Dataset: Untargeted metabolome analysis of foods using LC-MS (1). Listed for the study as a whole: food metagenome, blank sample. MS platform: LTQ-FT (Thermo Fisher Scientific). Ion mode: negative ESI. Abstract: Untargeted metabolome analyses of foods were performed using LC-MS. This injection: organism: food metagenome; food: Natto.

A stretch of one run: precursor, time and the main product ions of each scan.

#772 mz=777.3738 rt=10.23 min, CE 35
ms2 = [(273.1110,8),(323.3547,11),(374.4512,7),(388.2781,20),(437.3472,23),(458.4258,8),(489.4604,10),(516.2549,9),(525.3907,12),(578.3871,11),(589.3505,12),(606.2350,6),(614.4764,9),(662.3351,10),(715.6696,11),(716.3401,9),(733.5782,13),(740.4970,29),(741.5154,22),(747.3098,20),(759.5212,100),(760.7147,7)]

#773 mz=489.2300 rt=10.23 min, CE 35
ms2 = [(194.1078,2),(213.9608,3),(232.2227,3),(238.0498,23),(256.0912,76),(299.2729,3),(312.2761,2),(313.2809,2),(325.1989,2),(342.1753,4),(343.2249,4),(360.3072,2),(427.2677,8),(441.2873,18),(444.3661,8),(445.4098,15),(453.3480,4),(458.3882,10),(459.3372,7),(470.3687,8),(471.2938,100),(472.2784,3)]

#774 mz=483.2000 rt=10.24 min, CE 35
ms2 = [(148.9348,1),(193.1293,1),(232.0893,6),(247.0365,2),(250.1223,14),(264.0788,2),(298.2135,1),(307.2732,1),(334.2175,1),(378.2531,28),(396.3267,43),(421.2695,5),(435.3508,2),(439.3925,2),(453.2885,100),(465.2517,22),(466.2767,2)]

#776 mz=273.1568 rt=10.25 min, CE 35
ms2 = [(127.0654,4),(128.0817,2),(145.0527,100),(158.2017,3),(184.1251,1),(211.1373,13),(212.2141,18),(229.1981,8),(237.2115,7),(255.1482,84),(256.1590,34)]

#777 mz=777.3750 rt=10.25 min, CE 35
ms2 = [(273.1658,12),(274.3225,12),(356.1299,7),(388.2809,51),(402.3709,8),(437.4056,6),(445.2215,8),(459.3571,15),(489.3835,17),(502.6837,8),(556.7227,12),(557.5021,9),(573.0349,10),(612.2723,11),(711.4654,8),(714.5871,16),(732.6754,9),(733.5007,10),(741.8193,12),(747.3200,8),(758.8297,79),(759.4567,100)]

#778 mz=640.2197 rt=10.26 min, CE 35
ms2 = [(196.0315,2),(226.1161,25),(238.1370,3),(298.2725,2),(321.2449,1),(383.2151,100),(476.3591,1),(477.2375,2),(484.3601,2),(485.2288,5),(490.8814,2),(568.0413,6),(576.4877,2),(578.1083,3),(595.3922,5),(596.3337,4),(598.0927,3),(604.2979,3),(609.3533,2),(610.3774,3),(622.1706,31),(623.0932,2)]

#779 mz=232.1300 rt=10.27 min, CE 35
ms2 = [(145.1059,2),(158.1488,2),(202.0724,100),(214.1341,2)]

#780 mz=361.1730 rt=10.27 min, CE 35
ms2 = [(127.9474,21),(145.0823,7),(183.9971,24),(185.0019,8),(202.0658,9),(214.0444,36),(215.0549,29),(232.1121,26),(245.1379,9),(246.1835,12),(256.2698,10),(274.1995,13),(281.1808,6),(299.2709,19),(313.1839,34),(316.2140,32),(317.2153,27),(325.2432,7),(330.2667,61),(331.1859,37),(342.4112,17),(343.2001,100)]

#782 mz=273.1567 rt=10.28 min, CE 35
ms2 = [(127.0572,5),(128.0894,1),(145.0398,100),(158.1160,2),(184.0734,2),(211.1910,13),(212.1991,21),(229.2509,13),(237.2461,6),(255.1466,93),(256.1670,37)]

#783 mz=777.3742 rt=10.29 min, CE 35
ms2 = [(273.2134,57),(274.1640,37),(388.1093,46),(401.9380,26),(415.4853,10),(427.4733,30),(428.2126,22),(483.1547,12),(558.8019,32),(648.4860,13),(651.4189,19),(696.5461,13),(711.3068,13),(715.6102,21),(723.6528,17),(732.3210,31),(733.4603,21),(740.5292,17),(746.5001,11),(747.4372,30),(758.3993,45),(759.4494,100)]

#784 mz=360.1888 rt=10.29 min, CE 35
ms2 = [(127.9635,8),(131.0715,1),(131.9991,2),(145.1586,2),(184.0618,4),(185.1104,4),(202.1622,3),(214.2193,10),(215.0878,6),(232.1034,13),(245.2908,2),(246.2692,5),(273.2511,2),(274.2180,6),(299.1585,9),(313.2249,10),(316.2101,8),(317.2757,11),(325.2155,3),(330.3634,13),(331.3430,21),(343.2787,100)]

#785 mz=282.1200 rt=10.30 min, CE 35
ms2 = [(108.0222,4),(109.0112,4),(110.0246,3),(126.9548,54),(127.9970,3),(135.9282,3),(137.1012,2),(144.9436,14),(153.9502,58),(164.0652,3),(177.1643,1),(184.1980,6),(194.1644,1),(203.0410,15),(207.1264,5),(220.1175,25),(221.1647,3),(238.2099,12),(246.1509,26),(247.0914,1),(264.1032,100),(265.1534,11)]

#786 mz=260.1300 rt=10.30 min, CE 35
ms2 = [(74.0784,3),(114.1153,1),(114.9242,8),(131.8711,2),(143.8116,3),(145.1088,91),(170.1972,1),(172.9606,4),(174.2117,1),(188.1343,11),(197.8123,2),(200.1920,12),(213.1474,3),(214.0686,2),(216.2024,57),(218.1693,53),(224.2407,35),(225.1405,2),(230.2444,100),(232.1364,2),(242.0842,91),(243.1442,30)]

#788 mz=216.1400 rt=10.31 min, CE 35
ms2 = [(86.9939,2),(87.8987,12),(144.0222,5),(145.0928,49),(155.1446,2),(172.0852,100),(197.9869,4)]

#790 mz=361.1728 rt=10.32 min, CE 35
ms2 = [(127.1280,3),(128.0105,14),(145.0493,8),(184.1384,20),(185.1836,6),(201.1538,3),(202.2078,8),(214.0829,21),(215.0447,13),(232.2277,26),(245.1103,5),(246.1805,12),(256.1185,10),(274.2193,9),(299.3119,21),(313.1962,29),(316.1579,40),(317.2052,23),(330.2190,67),(331.2200,35),(342.2149,18),(343.2213,100)]

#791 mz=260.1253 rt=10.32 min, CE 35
ms2 = [(112.9341,2),(114.0067,1),(114.9486,4),(144.0172,10),(145.1139,67),(146.0638,3),(173.1075,7),(188.0323,10),(198.1009,2),(200.0944,10),(213.2655,5),(214.2378,2),(215.1940,3),(216.2071,39),(218.1499,57),(224.1055,16),(225.0649,1),(230.1233,100),(241.1223,19),(242.2077,45),(243.1068,18)]

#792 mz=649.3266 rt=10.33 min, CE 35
ms2 = [(287.3547,6),(360.3713,11),(361.2104,5),(368.0990,8),(399.3251,11),(424.2050,6),(446.3786,4),(470.5263,4),(487.5052,6),(503.4074,8),(587.4604,6),(589.6866,4),(600.3730,5),(601.5770,11),(604.5489,4),(605.6005,31),(607.5027,4),(613.3741,6),(617.4672,4),(618.4942,6),(631.4524,100),(632.2274,11)]

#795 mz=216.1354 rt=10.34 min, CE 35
ms2 = [(87.0995,3),(87.9905,13),(144.1761,6),(145.1050,51),(155.1841,2),(172.1658,100),(198.1805,4)]

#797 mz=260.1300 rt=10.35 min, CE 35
ms2 = [(114.0796,1),(114.9752,5),(144.1682,8),(145.0194,54),(146.0570,1),(156.1483,1),(173.0970,7),(186.1873,1),(188.0648,8),(198.1116,2),(200.1756,8),(213.1821,6),(215.2685,4),(216.1491,29),(218.1491,48),(224.1362,17),(225.1073,2),(230.1383,100),(241.2095,22),(242.0870,41),(243.1526,16)]

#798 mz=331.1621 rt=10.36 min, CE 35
ms2 = [(127.9993,3),(140.0759,1),(144.9931,10),(167.1463,6),(184.0032,6),(185.0940,4),(215.1559,4),(216.2270,11),(238.1208,9),(241.2264,2),(255.1938,1),(269.2141,2),(270.3303,1),(287.3496,5),(296.2424,3),(301.2175,3),(313.2110,100),(314.2666,4)]

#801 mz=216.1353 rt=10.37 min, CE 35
ms2 = [(87.0949,2),(88.0172,14),(145.0453,49),(155.1181,2),(172.0979,100),(198.1203,3)]

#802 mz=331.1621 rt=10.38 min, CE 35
ms2 = [(128.0273,4),(145.0438,13),(146.0037,2),(167.0685,6),(168.0626,1),(183.9982,6),(185.0506,4),(202.0653,9),(215.2277,7),(216.1028,13),(238.0917,10),(241.2371,2),(256.1790,1),(269.1441,2),(273.2982,2),(286.3076,5),(287.3371,7),(296.3141,2),(297.1483,1),(301.2083,6),(313.1130,100),(314.2463,4)]

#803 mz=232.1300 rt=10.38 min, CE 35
ms2 = [(145.0744,2),(158.1118,2),(202.1647,100),(214.1010,2)]

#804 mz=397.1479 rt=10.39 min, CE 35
ms2 = [(127.9789,4),(154.0709,3),(224.0657,10),(232.0236,2),(242.0912,16),(250.0822,4),(251.0707,2),(260.3273,1),(264.2611,4),(265.1688,6),(282.2360,11),(318.2574,1),(361.1648,3),(362.2624,1),(378.1899,6),(379.1668,100),(380.1885,4)]

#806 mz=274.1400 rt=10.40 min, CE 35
ms2 = [(127.9537,50),(145.0581,52),(146.1226,3),(211.1689,3),(212.2267,7),(213.1076,2),(229.2671,3),(230.1649,17),(237.1637,2),(255.1815,24),(256.1142,100),(257.2474,3)]

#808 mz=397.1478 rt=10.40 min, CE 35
ms2 = [(126.8752,3),(127.8403,4),(154.0733,2),(224.1009,13),(242.1411,22),(246.8806,2),(250.0333,19),(259.0627,3),(261.0118,3),(265.2876,11),(269.2374,8),(282.2828,29),(283.2534,2),(305.0694,4),(316.2009,4),(321.1078,4),(353.2320,5),(361.2376,4),(362.2725,5),(378.4044,32),(379.1833,100),(380.2510,6)]

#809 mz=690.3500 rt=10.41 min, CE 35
ms2 = [(441.8966,3),(446.4516,3),(457.3929,4),(498.3646,3),(514.5340,3),(526.2922,6),(542.2922,3),(571.3324,3),(575.1569,4),(584.0760,3),(627.3483,5),(628.5655,4),(629.6230,4),(642.4493,5),(645.4362,4),(646.4716,3),(647.3575,3),(654.5196,3),(659.3529,22),(660.4055,33),(671.4012,78),(672.4156,100)]

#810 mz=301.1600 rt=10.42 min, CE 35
ms2 = [(108.9535,1),(126.9497,32),(127.9867,1),(130.9815,5),(145.0119,4),(155.1388,1),(155.9537,1),(173.0344,15),(215.1819,4),(223.1559,1),(239.2243,3),(240.2147,2),(241.1697,20),(242.0803,3),(255.1451,1),(256.2404,1),(257.2603,2),(259.2350,100),(265.3091,2),(266.2485,2),(283.2372,79),(284.1769,60)]

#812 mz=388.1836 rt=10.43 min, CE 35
ms2 = [(128.0125,2),(188.1102,25),(199.1198,5),(237.2025,1),(281.2255,12),(299.1693,2),(326.3129,2),(358.2534,1),(370.2360,100)]

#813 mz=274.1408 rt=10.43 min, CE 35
ms2 = [(127.0989,1),(127.9002,54),(144.9838,47),(146.0841,3),(202.2002,1),(211.1283,3),(212.1621,5),(213.1637,2),(229.1895,3),(230.1481,26),(255.2231,23),(256.1588,100),(257.2249,2)]
